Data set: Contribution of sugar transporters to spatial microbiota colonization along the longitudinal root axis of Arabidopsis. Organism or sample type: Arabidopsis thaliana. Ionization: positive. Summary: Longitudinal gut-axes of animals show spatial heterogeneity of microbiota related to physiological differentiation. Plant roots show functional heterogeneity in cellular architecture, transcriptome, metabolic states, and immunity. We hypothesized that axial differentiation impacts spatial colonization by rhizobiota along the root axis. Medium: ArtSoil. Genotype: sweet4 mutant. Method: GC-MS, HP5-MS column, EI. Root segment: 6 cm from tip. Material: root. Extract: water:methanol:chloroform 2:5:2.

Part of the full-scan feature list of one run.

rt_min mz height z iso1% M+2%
5.11 178.0 1.0e4 1 19 -
5.12 191.1 1.0e4 - - -
5.14 64.0 2.3e4 - - -
5.14 100.0 1.5e4 - - -
5.14 141.0 9.8e3 - - -
5.14 157.0 9.7e3 1 19 -
5.14 111.0 6.0e3 - - -
5.14 114.0 3.0e3 - - -
5.14 155.0 2.2e4 1 20 -
5.14 99.0 1.1e4 - - -
5.14 71.1 1.3e4 - - -
5.14 139.0 3.5e3 - - -
5.15 85.1 7.4e3 - - -
5.15 102.0 4.4e3 - - -
5.15 192.0 1.8e4 1 23 10
5.15 166.0 1.6e4 1 15 5
5.15 94.6 1.6e4 - - -
5.15 162.0 1.5e4 - - -
5.15 133.0 1.5e4 - - -
5.15 138.0 1.5e4 - - -
5.15 137.0 1.4e4 - - -
5.15 208.0 1.1e4 1 21 9
5.15 81.0 8.8e3 - - -
5.15 121.0 6.0e3 1 17 -
5.15 115.0 5.9e3 - - -
5.15 98.1 4.8e3 - - -
5.15 122.9 2.7e3 - - -
5.17 97.0 5.0e3 - - -
5.19 89.0 7.4e3 - - -
5.19 159.0 4.6e3 - - -
5.20 221.0 3.0e3 1 27 13
5.25 173.0 4.1e3 1 16 -
5.26 178.1 2.5e3 - - -
5.26 133.0 1.8e4 - - -
5.27 191.0 1.9e4 1 17 13
5.27 105.0 5.6e3 - - -
5.27 85.1 8.6e3 - - -
5.31 189.0 2.8e3 - - -
5.31 204.1 6.3e3 - - -
5.32 159.0 1.5e4 1 16 -
5.32 129.0 3.0e3 - - -
5.32 220.1 4.4e3 - - -
5.34 91.0 1.3e4 - - -
5.34 90.0 9.0e3 - - -
5.34 97.0 4.4e3 - - -
5.34 92.0 3.3e3 - - -
5.34 116.0 3.3e3 - - -
5.34 120.0 2.0e4 1 14 7
5.34 112.0 3.4e3 - - -
5.34 198.0 2.9e3 - - -
5.36 81.0 2.2e4 - - -
5.36 156.0 1.0e4 - - -
5.36 125.0 1.0e4 - - -
5.36 61.0 8.6e3 - - -
5.36 137.1 8.1e3 1 13 -
5.36 87.0 7.3e3 - - -
5.36 96.0 7.0e3 - - -
5.36 105.0 6.3e3 - - -
5.36 102.0 4.0e3 - - -
5.36 157.0 1.6e4 - - -
5.36 119.1 1.6e4 - - -
5.36 104.0 1.4e4 - - -
5.36 177.1 1.2e4 1 15 -
5.36 123.0 1.2e4 - - -
5.36 216.1 1.1e4 1 18 6
5.36 231.1 4.7e3 1 17 10
5.36 124.0 4.5e3 - - -
5.36 111.0 3.4e3 - - -
5.36 181.1 3.4e3 1 16 -
5.36 83.0 2.6e3 - - -
5.38 101.0 7.5e3 - - -
5.38 150.0 3.9e3 - - -
5.38 133.0 1.7e4 - - -
5.38 115.0 4.1e3 - - -
5.39 251.0 3.8e3 1 22 15
5.40 207.0 1.4e4 1 23 14
5.40 265.0 1.2e4 1 27 22
5.40 249.0 6.9e3 1 25 -
5.40 189.0 6.7e3 1 21 -
5.40 205.0 1.3e4 1 25 -
5.40 175.0 9.9e3 1 19 -
5.40 262.1 7.8e3 - - -
5.42 160.0 1.4e4 1 16 5
5.42 139.9 2.4e3 - - -
5.45 216.0 5.6e3 - - -
5.45 93.0 4.6e3 - - -
5.46 144.1 6.7e3 - - -
5.46 132.1 1.4e4 - - -
5.50 85.1 2.3e4 - - -
5.50 84.1 7.7e3 - - -
5.50 99.1 6.8e3 - - -
5.50 142.1 6.1e3 - - -
5.50 98.1 5.5e3 - - -
5.52 235.1 5.1e3 1 24 14
5.52 81.0 7.8e3 - - -
5.52 155.0 7.0e3 - - -
5.53 161.0 3.3e3 1 19 -
5.53 117.0 1.5e4 - - -
5.54 89.0 9.6e3 - - -
5.58 128.0 9.1e3 - - -
